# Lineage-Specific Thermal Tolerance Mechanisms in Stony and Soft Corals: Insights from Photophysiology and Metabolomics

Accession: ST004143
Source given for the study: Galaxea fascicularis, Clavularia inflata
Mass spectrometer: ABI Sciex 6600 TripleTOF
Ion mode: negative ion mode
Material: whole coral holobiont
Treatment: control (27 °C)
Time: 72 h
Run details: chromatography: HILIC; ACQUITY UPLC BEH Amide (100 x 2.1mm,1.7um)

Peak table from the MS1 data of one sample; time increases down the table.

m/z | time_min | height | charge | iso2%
392.880 | 5.69 | 2.8e6 | 1 | 29
350.869 | 5.69 | 2.7e6 | - | -
588.834 | 5.69 | 1.7e6 | - | -
114.980 | 5.69 | 1.4e6 | - | -
448.847 | 5.69 | 1.3e6 | - | -
546.824 | 5.69 | 1.3e6 | - | -
432.815 | 5.69 | 1.2e6 | - | -
336.836 | 5.69 | 8.1e5 | - | -
296.901 | 5.69 | 7.9e5 | - | -
628.770 | 5.69 | 7.8e5 | - | -
590.833 | 5.69 | 7.7e5 | - | -
726.747 | 5.69 | 7.6e5 | - | -
137.997 | 5.69 | 6.6e5 | - | -
684.736 | 5.69 | 6.3e5 | - | -
292.828 | 5.69 | 6.3e5 | - | -
160.062 | 5.70 | 3.3e6 | - | -
490.857 | 5.70 | 1.6e6 | - | -
530.793 | 5.70 | 8.3e5 | - | -
99.009 | 5.71 | 1.2e6 | - | -
88.040 | 5.72 | 9.6e5 | - | -
138.971 | 5.75 | 2.7e6 | - | -
198.992 | 5.75 | 2.3e6 | - | -
99.009 | 5.77 | 1.3e6 | - | -
93.009 | 5.78 | 6.0e6 | - | -
82.041 | 5.79 | 4.8e6 | - | -
193.035 | 5.79 | 3.7e6 | - | -
157.098 | 5.79 | 3.6e6 | 1 | -
184.109 | 5.79 | 1.5e6 | - | -
113.108 | 5.79 | 1.2e6 | - | -
165.041 | 5.79 | 1.0e6 | - | -
145.070 | 5.79 | 6.5e5 | - | -
167.046 | 5.80 | 8.2e6 | 1 | -
197.057 | 5.81 | 9.7e6 | 1 | -
158.046 | 5.81 | 8.6e6 | 1 | -
170.046 | 5.81 | 3.5e6 | - | -
319.115 | 5.81 | 1.9e6 | - | -
202.120 | 5.81 | 1.4e6 | - | -
99.020 | 5.82 | 9.8e6 | - | -
157.062 | 5.82 | 2.6e6 | - | -
146.082 | 5.82 | 1.8e6 | - | -
220.119 | 5.82 | 1.5e6 | - | -
163.025 | 5.83 | 1.4e6 | - | -
186.078 | 5.83 | 6.4e5 | - | -
177.040 | 5.85 | 9.4e6 | 1 | 2
212.068 | 5.86 | 9.8e5 | - | -
82.030 | 5.87 | 3.2e6 | 1 | -
341.077 | 5.87 | 1.0e6 | - | -
149.072 | 5.88 | 1.2e7 | 1 | -
145.014 | 5.88 | 5.3e6 | 1 | -
82.041 | 5.88 | 5.3e6 | - | -
101.024 | 5.88 | 4.8e6 | - | -
525.161 | 5.88 | 3.1e6 | 1 | -
325.089 | 5.88 | 2.9e6 | 1 | 14
167.083 | 5.88 | 1.7e6 | - | -
81.046 | 5.88 | 8.1e5 | - | -
244.096 | 5.88 | 6.2e5 | - | -
87.020 | 5.89 | 5.9e6 | - | -
509.188 | 5.89 | 3.5e6 | 1 | -
325.102 | 5.89 | 2.8e6 | 1 | -
225.088 | 5.89 | 2.2e6 | 1 | -
384.152 | 5.89 | 1.4e6 | - | -
341.065 | 5.89 | 9.8e5 | - | -
103.004 | 5.89 | 8.5e5 | - | -
423.067 | 5.89 | 8.1e5 | - | -
129.019 | 5.90 | 2.1e6 | - | -
85.029 | 5.90 | 1.6e6 | - | -
407.092 | 5.90 | 7.6e5 | - | -
269.114 | 5.91 | 1.7e6 | - | -
130.051 | 5.91 | 9.4e5 | - | -
251.104 | 5.91 | 6.7e5 | - | -
193.072 | 5.93 | 2.3e6 | - | -
125.024 | 5.93 | 7.6e5 | - | -
205.035 | 5.95 | 6.7e5 | - | -
156.067 | 5.95 | 6.7e5 | - | -
161.046 | 5.96 | 4.1e6 | 1 | -
343.037 | 5.96 | 9.0e5 | - | -
99.045 | 5.96 | 7.2e5 | - | -
287.125 | 5.96 | 6.8e5 | - | -
172.063 | 5.98 | 1.3e6 | - | -
286.087 | 5.98 | 1.1e6 | - | -
404.105 | 5.99 | 4.2e6 | 1 | -
377.086 | 5.99 | 2.8e6 | 1 | 34
197.808 | 5.99 | 1.0e6 | - | -
401.130 | 5.99 | 7.3e5 | - | -
178.087 | 5.99 | 6.3e5 | - | -
205.000 | 6.02 | 1.9e6 | - | -
195.906 | 6.02 | 1.8e6 | - | -
503.162 | 6.02 | 8.0e5 | - | -
194.906 | 6.05 | 1.1e7 | - | -
116.929 | 6.05 | 1.0e7 | - | -
267.072 | 6.05 | 8.6e6 | 1 | -
359.015 | 6.05 | 1.5e6 | - | -
197.808 | 6.05 | 1.4e6 | - | -
117.929 | 6.05 | 1.3e6 | - | -
236.990 | 6.05 | 1.0e6 | - | -
195.811 | 6.05 | 1.0e6 | - | -
192.911 | 6.05 | 6.2e5 | - | -
99.020 | 6.06 | 9.8e6 | - | -
82.030 | 6.06 | 3.1e6 | - | -
113.036 | 6.06 | 2.2e6 | - | -
134.895 | 6.06 | 1.7e6 | - | -
176.093 | 6.06 | 1.0e6 | - | -
82.041 | 6.07 | 4.7e6 | - | -
116.025 | 6.07 | 3.4e6 | - | -
191.020 | 6.07 | 3.0e6 | - | -
145.014 | 6.07 | 2.5e6 | - | -
109.041 | 6.07 | 2.3e6 | - | -
342.104 | 6.07 | 9.5e5 | - | -
358.082 | 6.07 | 6.2e5 | - | -
164.039 | 6.08 | 1.5e6 | - | -
195.051 | 6.08 | 1.4e6 | - | -
118.051 | 6.08 | 1.4e6 | - | -
74.025 | 6.08 | 1.3e6 | - | -
171.041 | 6.08 | 1.1e6 | - | -
174.041 | 6.08 | 9.1e5 | - | -
486.250 | 6.08 | 8.9e5 | - | -
162.077 | 6.08 | 7.2e5 | - | -
100.040 | 6.08 | 6.1e5 | - | -
282.096 | 6.09 | 3.6e6 | 1 | -
156.103 | 6.09 | 1.4e6 | - | -
172.098 | 6.09 | 1.3e6 | - | -
304.078 | 6.09 | 6.6e5 | - | -
199.022 | 6.12 | 8.4e5 | - | -
204.971 | 6.13 | 4.7e6 | - | -
100.986 | 6.13 | 8.1e5 | - | -
434.948 | 6.14 | 4.6e6 | - | -
352.945 | 6.14 | 2.7e6 | - | -
474.941 | 6.14 | 1.4e6 | - | -
270.942 | 6.14 | 1.3e6 | - | -
552.999 | 6.14 | 1.1e6 | - | -
310.935 | 6.14 | 1.0e6 | - | -
162.960 | 6.14 | 9.4e5 | - | -
635.002 | 6.14 | 9.2e5 | - | -
311.969 | 6.14 | 8.4e5 | - | -
717.005 | 6.14 | 8.2e5 | - | -
286.974 | 6.16 | 6.1e6 | - | -
789.878 | 6.16 | 1.9e6 | - | -
494.995 | 6.16 | 1.4e6 | - | -
272.013 | 6.16 | 9.4e5 | - | -
377.977 | 6.16 | 6.7e5 | - | -
516.952 | 6.17 | 4.9e6 | - | -
716.900 | 6.17 | 2.9e6 | - | -
728.880 | 6.17 | 2.8e6 | - | -
830.880 | 6.17 | 2.4e6 | - | -
916.846 | 6.17 | 2.2e6 | - | -
1039.851 | 6.17 | 2.0e6 | - | -
748.877 | 6.17 | 2.0e6 | - | -
744.911 | 6.17 | 1.9e6 | - | -
791.982 | 6.17 | 1.7e6 | - | -
883.862 | 6.17 | 1.6e6 | - | -
822.864 | 6.17 | 1.6e6 | - | -
1104.813 | 6.17 | 1.5e6 | - | -
875.846 | 6.17 | 1.4e6 | - | -
1010.828 | 6.17 | 1.4e6 | - | -
634.897 | 6.17 | 1.4e6 | - | -
936.845 | 6.17 | 1.3e6 | - | -
725.417 | 6.17 | 1.3e6 | - | -
981.809 | 6.17 | 1.2e6 | - | -
452.014 | 6.17 | 9.7e5 | - | -
581.914 | 6.17 | 9.5e5 | - | -
587.476 | 6.17 | 9.4e5 | - | -
934.390 | 6.17 | 9.4e5 | 2 | -
1128.777 | 6.17 | 6.8e5 | - | -
368.977 | 6.18 | 9.8e6 | 1 | -
868.925 | 6.18 | 9.7e6 | 1 | -
651.937 | 6.18 | 6.1e6 | 1 | -
803.959 | 6.18 | 5.8e6 | - | -
892.886 | 6.18 | 5.7e6 | 1 | -
671.933 | 6.18 | 5.0e6 | - | -
806.918 | 6.18 | 4.9e6 | - | -
127.996 | 6.18 | 4.9e6 | - | -
709.979 | 6.18 | 4.4e6 | 2 | -
373.010 | 6.18 | 4.0e6 | - | -
798.903 | 6.18 | 4.0e6 | 2 | -
810.883 | 6.18 | 3.7e6 | - | -
1114.934 | 6.18 | 3.1e6 | - | -
560.978 | 6.18 | 2.8e6 | 1 | -
871.881 | 6.18 | 2.7e6 | - | -
736.896 | 6.18 | 2.7e6 | - | -
769.882 | 6.18 | 2.6e6 | - | -
734.442 | 6.18 | 2.5e6 | 2 | -
1080.852 | 6.18 | 2.4e6 | - | -
642.912 | 6.18 | 2.2e6 | - | -
787.423 | 6.18 | 2.1e6 | 2 | -
828.425 | 6.18 | 1.9e6 | 2 | -
396.972 | 6.18 | 1.9e6 | - | -
1022.812 | 6.18 | 1.9e6 | - | -
675.898 | 6.18 | 1.9e6 | - | -
354.016 | 6.18 | 1.8e6 | - | -
478.975 | 6.18 | 1.8e6 | - | -
565.969 | 6.18 | 1.8e6 | - | -
929.923 | 6.18 | 1.8e6 | 2 | -
982.904 | 6.18 | 1.8e6 | - | -
669.479 | 6.18 | 1.8e6 | - | -
179.056 | 6.18 | 1.7e6 | - | -
957.848 | 6.18 | 1.7e6 | - | -
662.909 | 6.18 | 1.6e6 | - | -
1003.910 | 6.18 | 1.6e6 | 2 | -
557.952 | 6.18 | 1.6e6 | - | -
619.453 | 6.18 | 1.6e6 | - | -
545.973 | 6.18 | 1.5e6 | - | -
994.886 | 6.18 | 1.5e6 | - | -
299.006 | 6.18 | 1.4e6 | - | -
845.465 | 6.18 | 1.3e6 | - | -
913.386 | 6.18 | 1.3e6 | - | -
893.388 | 6.18 | 1.2e6 | 2 | -
1018.848 | 6.18 | 1.2e6 | - | -
374.006 | 6.18 | 1.2e6 | - | -
778.399 | 6.18 | 1.2e6 | - | -
288.008 | 6.18 | 1.1e6 | - | -
589.930 | 6.18 | 1.1e6 | - | -
717.401 | 6.18 | 1.1e6 | - | -
314.969 | 6.18 | 1.0e6 | - | -
654.893 | 6.18 | 9.5e5 | - | -
948.825 | 6.18 | 9.1e5 | - | -
167.007 | 6.18 | 8.9e5 | - | -
463.012 | 6.18 | 8.6e5 | - | -
1070.734 | 6.18 | 8.2e5 | - | -
601.911 | 6.18 | 7.9e5 | - | -
760.858 | 6.18 | 7.4e5 | - | -
393.972 | 6.18 | 7.0e5 | - | -
1014.822 | 6.18 | 6.5e5 | - | -
124.002 | 6.19 | 1.3e7 | 1 | -
263.012 | 6.19 | 1.3e7 | 1 | -
778.992 | 6.19 | 1.3e7 | 1 | -
844.964 | 6.19 | 1.3e7 | 1 | -
598.955 | 6.19 | 1.2e7 | 1 | 10
591.025 | 6.19 | 1.1e7 | 1 | -
786.922 | 6.19 | 1.1e7 | 1 | -
127.001 | 6.19 | 1.1e7 | - | -
926.966 | 6.19 | 9.8e6 | 1 | -
692.938 | 6.19 | 9.4e6 | 1 | -
950.927 | 6.19 | 8.4e6 | 1 | -
721.958 | 6.19 | 8.2e6 | 1 | -
903.005 | 6.19 | 7.8e6 | 1 | -
704.919 | 6.19 | 7.4e6 | 1 | -
802.953 | 6.19 | 6.9e6 | - | -
860.995 | 6.19 | 6.9e6 | 1 | -
639.955 | 6.19 | 6.6e6 | 1 | -
627.976 | 6.19 | 6.6e6 | - | -
884.956 | 6.19 | 6.3e6 | 1 | -
815.943 | 6.19 | 6.2e6 | 1 | -
1008.969 | 6.19 | 6.1e6 | 1 | -
700.954 | 6.19 | 6.1e6 | - | -
668.977 | 6.19 | 6.1e6 | - | -
774.941 | 6.19 | 6.0e6 | - | -
712.935 | 6.19 | 5.8e6 | 1 | -
794.937 | 6.19 | 5.6e6 | - | -
1032.930 | 6.19 | 5.5e6 | 1 | -
745.919 | 6.19 | 5.5e6 | 1 | -
827.922 | 6.19 | 5.2e6 | 1 | -
974.889 | 6.19 | 5.0e6 | 1 | -
753.936 | 6.19 | 4.9e6 | - | -
966.959 | 6.19 | 4.8e6 | 1 | -
618.951 | 6.19 | 4.5e6 | - | -
622.916 | 6.19 | 4.5e6 | 1 | -
765.917 | 6.19 | 4.4e6 | - | -
715.038 | 6.19 | 4.4e6 | - | -
750.980 | 6.19 | 4.3e6 | - | -
990.919 | 6.19 | 4.3e6 | 1 | -
647.973 | 6.19 | 4.1e6 | 2 | -
586.974 | 6.19 | 4.1e6 | - | -
909.924 | 6.19 | 4.1e6 | 1 | -
724.915 | 6.19 | 4.0e6 | - | -
880.905 | 6.19 | 4.0e6 | - | -
741.956 | 6.19 | 3.9e6 | 2 | -
851.884 | 6.19 | 3.9e6 | - | -
757.901 | 6.19 | 3.8e6 | - | -
847.919 | 6.19 | 3.8e6 | - | -
663.917 | 6.19 | 3.7e6 | 1 | -
1056.892 | 6.19 | 3.7e6 | 1 | -
921.907 | 6.19 | 3.6e6 | - | -
688.974 | 6.19 | 3.6e6 | - | -
859.901 | 6.19 | 3.5e6 | 2 | -
908.917 | 6.19 | 3.5e6 | - | -
888.922 | 6.19 | 3.3e6 | - | -
904.867 | 6.19 | 3.3e6 | - | -
912.882 | 6.19 | 3.2e6 | - | -
291.007 | 6.19 | 3.1e6 | - | -
818.900 | 6.19 | 3.0e6 | - | -
606.971 | 6.19 | 3.0e6 | - | -
876.941 | 6.19 | 3.0e6 | - | -
1048.962 | 6.19 | 2.9e6 | - | -
835.940 | 6.19 | 2.9e6 | 2 | -
826.915 | 6.19 | 2.9e6 | - | -
985.009 | 6.19 | 2.9e6 | - | -
962.908 | 6.19 | 2.9e6 | - | -
722.461 | 6.19 | 2.8e6 | 2 | -
945.868 | 6.19 | 2.8e6 | - | -
998.850 | 6.19 | 2.7e6 | - | -
897.946 | 6.19 | 2.6e6 | - | -
610.935 | 6.19 | 2.6e6 | 2 | -
729.976 | 6.19 | 2.6e6 | - | -
953.883 | 6.19 | 2.6e6 | - | -
941.903 | 6.19 | 2.5e6 | - | -
795.439 | 6.19 | 2.5e6 | - | -
693.441 | 6.19 | 2.4e6 | 2 | -
681.459 | 6.19 | 2.4e6 | - | -
823.959 | 6.19 | 2.3e6 | - | -
746.422 | 6.19 | 2.3e6 | 2 | -
1027.872 | 6.19 | 2.3e6 | - | -
455.014 | 6.19 | 2.3e6 | - | -
942.998 | 6.19 | 2.3e6 | - | -
869.426 | 6.19 | 2.2e6 | 2 | -
863.865 | 6.19 | 2.1e6 | - | -
986.869 | 6.19 | 2.1e6 | - | -
122.022 | 6.19 | 2.0e6 | - | -
807.421 | 6.19 | 2.0e6 | - | -
701.456 | 6.19 | 2.0e6 | - | -
569.934 | 6.19 | 1.9e6 | - | -
848.421 | 6.19 | 1.9e6 | - | -
1047.866 | 6.19 | 1.8e6 | - | -
766.419 | 6.19 | 1.8e6 | - | -
938.947 | 6.19 | 1.8e6 | - | -
754.438 | 6.19 | 1.8e6 | - | -
640.458 | 6.19 | 1.8e6 | 2 | -
660.454 | 6.19 | 1.7e6 | - | -
1006.867 | 6.19 | 1.7e6 | - | -
1138.896 | 6.19 | 1.7e6 | - | -
713.437 | 6.19 | 1.7e6 | 2 | -
763.463 | 6.19 | 1.7e6 | - | -
1133.835 | 6.19 | 1.7e6 | - | -
1097.893 | 6.19 | 1.7e6 | - | -
965.865 | 6.19 | 1.7e6 | - | -
73.000 | 6.19 | 1.7e6 | - | -
652.439 | 6.19 | 1.7e6 | 2 | -
108.007 | 6.19 | 1.7e6 | - | -
1162.856 | 6.19 | 1.6e6 | - | -
209.004 | 6.19 | 1.6e6 | - | -
724.983 | 6.19 | 1.6e6 | - | -
628.477 | 6.19 | 1.6e6 | - | -
370.011 | 6.19 | 1.6e6 | - | -
695.895 | 6.19 | 1.6e6 | - | -
1063.812 | 6.19 | 1.5e6 | - | -
705.421 | 6.19 | 1.5e6 | 2 | -
924.863 | 6.19 | 1.5e6 | - | -
1068.872 | 6.19 | 1.5e6 | - | -
689.475 | 6.19 | 1.5e6 | - | -
975.391 | 6.19 | 1.5e6 | 2 | -
770.976 | 6.19 | 1.5e6 | - | -
1121.856 | 6.19 | 1.4e6 | - | -
922.409 | 6.19 | 1.4e6 | - | -
889.424 | 6.19 | 1.4e6 | - | -
970.924 | 6.19 | 1.3e6 | - | -
951.428 | 6.19 | 1.3e6 | 2 | -
819.401 | 6.19 | 1.3e6 | - | -
1035.886 | 6.19 | 1.3e6 | - | -
758.403 | 6.19 | 1.3e6 | - | -
963.410 | 6.19 | 1.2e6 | - | -
898.447 | 6.19 | 1.2e6 | - | -
599.456 | 6.19 | 1.2e6 | - | -
969.830 | 6.19 | 1.2e6 | - | -
1154.927 | 6.19 | 1.2e6 | - | -
977.846 | 6.19 | 1.2e6 | - | -
840.405 | 6.19 | 1.2e6 | 2 | -
1023.906 | 6.19 | 1.2e6 | - | -
1076.887 | 6.19 | 1.2e6 | - | -
917.942 | 6.19 | 1.1e6 | - | -
537.016 | 6.19 | 1.1e6 | - | -
987.372 | 6.19 | 1.0e6 | - | -
770.384 | 6.19 | 1.0e6 | - | -
806.986 | 6.19 | 1.0e6 | - | -
852.385 | 6.19 | 1.0e6 | - | -
781.862 | 6.19 | 9.7e5 | - | -
619.020 | 6.19 | 9.5e5 | - | -
82.112 | 6.19 | 9.4e5 | - | -
1092.834 | 6.19 | 9.3e5 | - | -
942.408 | 6.19 | 9.2e5 | - | -
557.979 | 6.19 | 9.2e5 | - | -
631.434 | 6.19 | 8.9e5 | - | -
790.380 | 6.19 | 8.7e5 | - | -
831.382 | 6.19 | 8.7e5 | - | -
687.878 | 6.19 | 8.5e5 | - | -
864.367 | 6.19 | 8.5e5 | - | -
707.875 | 6.19 | 8.1e5 | - | -
1100.849 | 6.19 | 7.7e5 | - | -
475.975 | 6.19 | 7.6e5 | - | -
70.338 | 6.19 | 7.5e5 | - | -
1105.317 | 6.19 | 7.4e5 | - | -
77.444 | 6.19 | 7.1e5 | - | -
185.018 | 6.19 | 7.0e5 | - | -
518.022 | 6.19 | 6.5e5 | - | -
733.940 | 6.20 | 7.6e6 | 1 | -
720.950 | 6.20 | 6.1e6 | - | -
659.952 | 6.20 | 5.8e6 | - | -
839.904 | 6.20 | 5.0e6 | 1 | -
638.947 | 6.20 | 4.9e6 | - | -
782.957 | 6.20 | 3.4e6 | - | -
777.897 | 6.20 | 3.3e6 | - | -
856.944 | 6.20 | 3.2e6 | 2 | -
933.886 | 6.20 | 3.2e6 | 1 | -
683.914 | 6.20 | 2.6e6 | 2 | -
816.444 | 6.20 | 2.6e6 | - | -
775.443 | 6.20 | 2.6e6 | - | -
1090.972 | 6.20 | 2.6e6 | 1 | -
556.944 | 6.20 | 2.4e6 | - | -
900.903 | 6.20 | 2.4e6 | 2 | -
642.981 | 6.20 | 2.3e6 | 1 | -
1015.889 | 6.20 | 2.2e6 | 1 | -
1072.923 | 6.20 | 2.1e6 | 1 | -
